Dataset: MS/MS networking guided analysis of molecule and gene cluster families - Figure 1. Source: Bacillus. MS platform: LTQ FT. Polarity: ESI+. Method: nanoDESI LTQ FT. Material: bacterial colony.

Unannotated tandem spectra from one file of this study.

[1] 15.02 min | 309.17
**Very strong** 291.194
**Strong** 225.221,264.236,273.218,290.145,299.366
**Medium** 195.194,262.295,263.176,272.151,292.203
**Weak** 181.188,221.187

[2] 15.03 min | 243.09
**Very strong** 225.203
**Strong** 226.192
**Medium** 153.129,197.184,198.203,224.163
**Weak** 152.164,196.226,212.053

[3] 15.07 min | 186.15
**Very strong** 168.131,169.089
**Strong** 167.130
**Medium** 105.124,113.150,122.031,138.102,139.145,140.117,141.047,141.927
**Weak** 143.090,148.993,154.976

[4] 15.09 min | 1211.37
**Very strong** 1192.730
**Strong** 640.408,705.466,706.464,867.694,966.806,1047.968,1057.973,1111.513,1133.526,1137.801,1141.464,1177.736,1179.909,1191.493,1193.498
**Medium** 707.742,811.095,851.517,868.746,889.115,968.582,1145.414,1149.468,1154.562,1163.924,1182.837,1211.380

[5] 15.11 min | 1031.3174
**Very strong** 527.426
**Strong** 528.287,861.961,972.307,1014.419,1015.420
**Medium** 529.311,690.872,774.628,797.463,851.048,852.283,872.515,875.343,886.369,893.235,896.690,898.314,900.031,909.547,915.240,957.203,959.455,973.433,993.741,998.582,1016.246,1023.126

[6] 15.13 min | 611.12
**Very strong** 592.213,593.319
**Strong** 355.090,476.187,527.214,543.048,565.076,566.274,567.440,594.278,601.010,602.043
**Medium** 268.053,284.352,367.086,431.136,448.341,459.660,463.302,475.241,496.336,497.413,509.159,543.820,548.134,574.268,582.356,583.444

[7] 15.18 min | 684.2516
**Very strong** 342.231,665.271,666.249
**Strong** 527.322,528.245,667.412
**Medium** 243.227,325.118,341.181,456.166,486.795,496.057,504.333,505.268,513.159,563.037,574.418,584.463,602.177,609.613,624.223,639.495,648.390,653.351,656.665,672.234,674.302,675.162

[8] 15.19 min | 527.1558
**Very strong** 347.194,365.193,467.196
**Strong** 509.288
**Medium** 348.266,366.181,407.228,468.222,510.287
**Weak** 185.151,203.124,305.158,508.339

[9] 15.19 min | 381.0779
**Very strong** 202.228,362.286,363.204
**Strong** 364.229,371.096,372.422
**Medium** 180.136,219.219,233.038,250.196,253.176,266.197,267.916,291.232,292.236,320.251,326.030,332.071,334.218,336.331,337.311,342.720,344.348,345.253,357.696,365.659,371.750,374.456

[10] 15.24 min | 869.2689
**Very strong** 527.324
**Medium** 526.514,808.301,849.570,850.506,851.581,852.367
**Weak** 643.509,644.447,645.318,686.344,706.390,707.277,754.314,809.259,824.302,831.778,867.552

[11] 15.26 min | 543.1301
**Very strong** 524.518,525.353
**Strong** 200.203,523.747,526.274,532.842,533.715
**Medium** 180.210,297.339,363.066,364.217,381.234,423.145,439.190,452.862,459.446,482.355,483.409,497.350,498.383,499.381,506.300,507.441,512.347,520.102,521.245,530.953,534.616

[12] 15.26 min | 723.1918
**Very strong** 381.219,704.351,705.417
**Strong** 527.367,543.044,678.204,679.363,687.289,706.468,721.681
**Medium** 380.213,385.372,461.200,544.257,577.306,585.068,595.420,603.097,625.593,633.037,634.264,648.755,661.439,666.309,692.745,693.883,713.960,714.849

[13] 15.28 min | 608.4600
**Very strong** 589.274,590.263
**Strong** 265.212,436.258,445.256,598.379
**Medium** 283.083,315.301,427.138,446.300,447.301,462.341,475.266,477.298,479.366,487.230,492.177,494.415,495.476,508.392,545.388,547.323,563.338,564.308,570.986,572.201,591.282,599.227

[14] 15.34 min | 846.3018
**Very strong** 324.966,828.279,829.369
**Strong** 487.127,504.256,801.172,802.293,827.353
**Medium** 342.107,621.397,645.403,648.575,666.181,678.064,684.255,689.232,716.432,727.365,745.494,780.006,784.290,785.523,789.675,799.038,810.379,823.800,826.628,833.415

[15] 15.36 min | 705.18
**Very strong** 366.275,686.329,687.266
**Strong** 367.364,525.085,526.269,533.323,542.123,543.375,659.437,685.371,688.313,695.243,696.055
**Medium** 362.223,363.228,365.098,443.427,534.302,544.380,549.539,572.297,644.642,645.346,660.418,661.350,669.369,674.364

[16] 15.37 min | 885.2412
**Very strong** 543.217,865.495,867.275,868.421
**Strong** 591.156,673.316,689.609,690.433,691.466,692.427,723.192,866.334
**Medium** 438.427,542.173,601.432,615.339,660.505,661.665,674.318,755.302,764.151,765.094,767.366,769.207,827.159,842.247,849.314,856.332

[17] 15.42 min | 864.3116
**Very strong** 642.362,684.329,773.455,847.454
**Strong** 640.403,846.510
**Medium** 521.066,548.447,550.325,585.506,592.403,603.557,656.454,666.441,701.602,702.476,755.324,765.531,803.445,820.290,821.378,833.342,845.415
**Weak** 422.298,540.439,591.763,734.184,747.502

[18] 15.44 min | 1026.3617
**Very strong** 1009.472
**Strong** 684.618,802.670,803.871,804.492,846.576,935.477,964.498,965.645,981.665,983.004,1006.338,1007.427,1008.563
**Medium** 541.037,550.528,665.244,733.446,735.417,782.506,853.651,855.154,864.479,868.281,917.440,947.697,966.876,991.463

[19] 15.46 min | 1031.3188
**Very strong** 527.317,970.309
**Strong** 867.683,868.554,971.410,1012.481,1013.409
**Medium** 463.274,594.526,689.165,705.159,706.288,707.612,786.498,800.560,849.761,850.733,865.769,869.399,899.541,910.349,917.697,918.840,958.804,965.047,968.395,1001.882,1014.211

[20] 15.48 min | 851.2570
**Very strong** 527.253,671.319,689.277,791.307
**Strong** 509.242
**Medium** 347.300,365.241,467.240,528.246,629.327,672.339,690.245,731.303,792.393,833.155
**Weak** 510.331

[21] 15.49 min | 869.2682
**Very strong** 642.377,684.412,773.434,847.445,848.388
**Strong** 585.373,640.437,643.460,685.444,774.413,807.290
**Medium** 543.318,548.333,550.464,586.522,592.244,603.367,604.516,641.430,666.351,667.444,683.484,687.398,701.386,705.335,755.406,849.291,865.755

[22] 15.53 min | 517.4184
**Very strong** 498.319,499.262,500.272,507.558
**Strong** 345.273,426.219,427.161,435.261,457.233,508.566
**Medium** 175.061,180.158,264.173,346.095,354.312,355.309,365.224,369.307,385.318,401.415,456.422,472.283,473.328,474.440,481.294,501.337,506.519,509.376

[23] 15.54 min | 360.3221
**Very strong** 325.147
**Strong** 180.142,253.174,341.423,342.242,343.125
**Medium** 181.031,182.206,212.911,229.171,235.062,245.267,247.169,254.215,261.085,270.255,278.339,288.140,324.290,330.309,350.669
**Weak** 228.114,262.171,279.814,286.974,300.287,307.322,333.665

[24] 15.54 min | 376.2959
**Very strong** 357.321,358.212,359.149
**Strong** 214.166,229.128,261.182,285.086,314.309,315.335,366.442
**Medium** 129.049,140.183,182.104,197.053,205.016,213.111,245.268,263.298,270.315,286.323,287.163,288.355,310.231,313.042,330.227,331.309,339.352,345.332

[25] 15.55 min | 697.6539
**Very strong** 527.273,678.311,679.376,686.108
**Strong** 525.074,526.159,528.260,644.237,648.208,653.709,654.446,677.277,680.481,682.620,687.116
**Medium** 354.344,429.244,517.268,564.857,638.412,647.356,652.490,662.482,670.976,676.522,681.397,683.428,688.136

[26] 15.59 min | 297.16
**Very strong** 278.192,279.208
**Strong** 162.145,164.114,250.011,251.173,280.251
**Medium** 136.172,152.137,165.149,168.112,183.144,204.172,206.158,207.160,208.093,209.240,225.240,226.129,235.129,236.175,237.122,252.219,253.289,260.197,261.157,266.170,268.247

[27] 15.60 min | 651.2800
**Very strong** 632.371,633.334
**Strong** 640.811,641.553
**Medium** 308.209,471.127,479.320,488.304,503.396,516.316,519.252,520.341,522.198,531.310,536.351,562.441,569.098,589.283,590.236,592.154,596.225,606.487,607.490,614.261,615.339,620.224,631.655,634.417

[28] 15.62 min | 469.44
**Very strong** 451.231
**Strong** 450.240
**Medium** 306.244,307.344,322.323,329.162,336.201,337.080,339.332,340.251,348.210,351.361,354.145,355.146,356.314,368.220,377.868,379.181,407.084,408.183,409.180,423.283,424.263,425.387,433.296,434.386,452.223,460.420

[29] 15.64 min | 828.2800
**Very strong** 810.405,811.379
**Strong** 784.262,809.453
**Medium** 486.367,504.239,591.262,625.563,644.280,648.297,663.032,665.443,666.252,689.200,707.048,711.202,719.518,744.542,758.299,761.735,765.589,767.224,769.336,783.142,785.511,792.310,808.474,818.480

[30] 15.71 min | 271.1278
**Very strong** 165.199,225.118,253.208
**Strong** 207.165,211.207,254.265
**Medium** 134.154,183.185,210.157,212.145,227.162,228.185,236.200,252.181
**Weak** 235.274,237.228

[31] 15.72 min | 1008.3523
**Very strong** 325.212,963.586,988.487,989.263,990.320
**Strong** 487.030,504.173,527.172,648.827,665.088,832.546,845.347,859.540,905.836,922.344,927.474,964.840,971.148,978.811,987.743,991.187,992.138,997.738
**Medium** 486.149,705.156,831.775,844.225,947.082

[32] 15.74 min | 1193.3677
**Very strong** 689.210,1132.258
**Strong** 1030.306,1031.406,1133.407,1174.278
**Medium** 704.443,867.429,868.458,970.191,1011.694,1012.321,1013.232,1029.648,1072.225,1073.377,1099.605,1134.427,1163.540,1175.524,1183.976
**Weak** 531.111,629.330,892.919,965.525,1076.972,1138.903,1148.463

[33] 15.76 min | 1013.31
**Very strong** 689.286,833.346,851.308,953.272
**Strong** 509.241,527.233,671.249,690.374,852.365,954.365
**Medium** 347.223,510.335,528.321,629.303,672.350,791.263,834.351,893.294,894.396,995.438,996.515
**Weak** 467.184,792.437

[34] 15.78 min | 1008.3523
**Very strong** 324.994,486.797,689.365,758.367,990.423,991.431,992.405,993.488
**Strong** 326.020,677.755,767.336,839.494,845.812,849.389,862.182,864.153,888.499,889.421,938.464,942.060,945.465,952.684,965.364,966.925,968.836,979.740,980.652,999.965

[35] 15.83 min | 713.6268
**Very strong** 694.311,695.357
**Strong** 527.302,668.271,696.283,703.191
**Medium** 429.141,491.442,528.400,535.295,543.311,549.873,550.511,551.331,565.332,566.343,576.242,583.289,584.345,592.337,598.353,631.479,650.375,653.412,655.352,669.308,676.399,704.104

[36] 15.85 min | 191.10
**Very strong** 173.122
**Strong** 127.084,130.100,144.151,150.067,172.168
**Medium** 116.158,122.919,126.078,128.164,129.164,131.127,134.065,143.140,174.215,181.964
**Weak** 102.138,119.883,146.110,149.124,151.070,160.944,176.887

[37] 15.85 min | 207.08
**Very strong** 188.162,189.127
**Strong** 105.091
**Medium** 190.034,197.943
**Weak** 131.157,134.903,147.103,161.122,162.022,163.200,166.181,186.778

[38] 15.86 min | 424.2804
**Very strong** 237.295,365.207,405.269,406.213
**Strong** 180.078,266.168,407.211,414.213,415.096
**Medium** 162.204,207.032,244.135,245.131,265.179,267.138,282.191,310.199,335.133,339.242,366.132,367.047,377.360,378.299,379.435,380.253,387.255,388.302,415.958

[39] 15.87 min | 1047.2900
**Very strong** 1028.750,1029.625
**Strong** 708.595,801.572,802.591,814.342,933.198,989.124,1014.933,1037.448
**Medium** 464.319,694.461,707.469,709.657,723.433,783.579,800.500,815.642,816.548,902.112,931.486,934.399,948.953,971.751,975.696,1002.015,1024.415,1027.540

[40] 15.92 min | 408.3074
**Very strong** 180.143,389.282,390.268
**Strong** 221.262,250.311,266.246,294.250,372.220,391.274,399.032
**Medium** 162.205,228.225,248.207,249.233,276.245,278.171,292.318,318.230,324.259,347.202,348.194,349.175,360.795,363.445,364.272,371.061,379.053,399.976

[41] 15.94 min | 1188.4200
**Very strong** 1085.430,1129.551,1137.785,1168.740,1170.566,1171.599,1186.866
**Strong** 441.125,790.238,825.573,828.327,836.270,925.545,992.548,1040.807,1043.429,1067.441,1072.443,1105.323,1109.176,1128.592,1153.179,1154.170,1169.617,1177.882
**Medium** 755.662,904.771,988.616

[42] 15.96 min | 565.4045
**Very strong** 546.360,547.250
**Strong** 402.300,403.129,445.167,475.313,504.280,520.218,548.267
**Medium** 282.970,383.109,417.285,432.323,433.412,434.370,449.351,450.285,451.226,453.103,467.299,468.463,476.424,491.128,492.410,519.481,529.162,536.254,555.250

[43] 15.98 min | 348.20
**Very strong** 329.215,330.254
**Strong** 185.047,232.274,331.186
**Medium** 175.195,176.182,186.161,187.127,200.217,215.236,226.256,227.221,235.188,257.002,259.186,272.162,273.205,277.283,285.255,287.230,289.160,303.250,304.273,311.311,312.282,319.321,338.274

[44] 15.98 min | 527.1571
**Very strong** 348.191,365.209,366.223,468.199,510.190
**Strong** 347.153,349.248,367.196,469.210,511.255
**Medium** 306.068,408.199,467.237,512.151,519.049,520.174
**Weak** 185.065,203.172,305.250,350.081,359.776,368.264,409.272,438.216,470.247,484.280

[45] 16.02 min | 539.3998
**Very strong** 520.348,521.295
**Strong** 424.456,481.269,502.221,522.410,529.024,530.010
**Medium** 197.179,376.370,377.238,392.365,407.290,408.200,409.296,419.269,423.371,425.376,426.305,448.207,476.291,477.350,478.460,482.114,494.351,495.259,503.354,516.538

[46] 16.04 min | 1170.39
**Very strong** 486.704,876.926,915.435,993.983,999.005,1029.772,1076.022,1112.572,1138.902,1142.366,1151.584,1152.482
**Strong** 487.389,665.520,706.793,711.218,747.137,785.413,853.376,879.073,995.286,1018.003,1039.864,1090.587,1124.494,1153.478,1155.238,1162.395

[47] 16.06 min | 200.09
**Very strong** 109.078,183.206
**Strong** 136.083,154.101,182.125
**Medium** 126.147,127.024,147.163,159.037,165.127,181.129
**Weak** 102.126,156.094

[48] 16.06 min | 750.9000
**Very strong** 534.462,732.397,733.413
**Strong** 504.436,506.455,551.882,589.215,690.153,691.485,728.964,731.540,741.260
**Medium** 507.480,527.377,535.398,543.667,565.999,579.439,588.164,661.174,693.188,706.358,707.373,715.273,720.228,734.370,738.076,742.014

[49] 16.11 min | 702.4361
**Very strong** 683.274,684.369
**Strong** 642.487,657.326,685.347,692.140
**Medium** 359.333,439.391,527.385,537.664,539.331,540.382,555.319,569.411,570.445,573.371,581.209,601.539,609.525,639.080,641.492,659.176,664.740,665.447,666.359,673.323,679.219,693.111

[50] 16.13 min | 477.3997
**Very strong** 387.156,458.211,459.224
**Strong** 365.259,460.244
**Medium** 226.211,278.143,286.206,305.200,314.234,315.198,316.180,329.277,346.332,347.143,361.246,362.270,364.173,369.175,378.313,388.247,405.301,418.412,432.299,433.327,434.295,440.368,441.301

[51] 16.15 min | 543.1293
**Very strong** 365.188,526.257,527.396
**Strong** 439.306,535.018,536.005
**Medium** 364.316,382.211,383.254,398.219,412.219,413.228,424.248,430.318,431.370,432.342,448.354,454.102,455.129,463.479,484.416,485.364,499.463,500.338,501.359,508.263,509.406,528.395
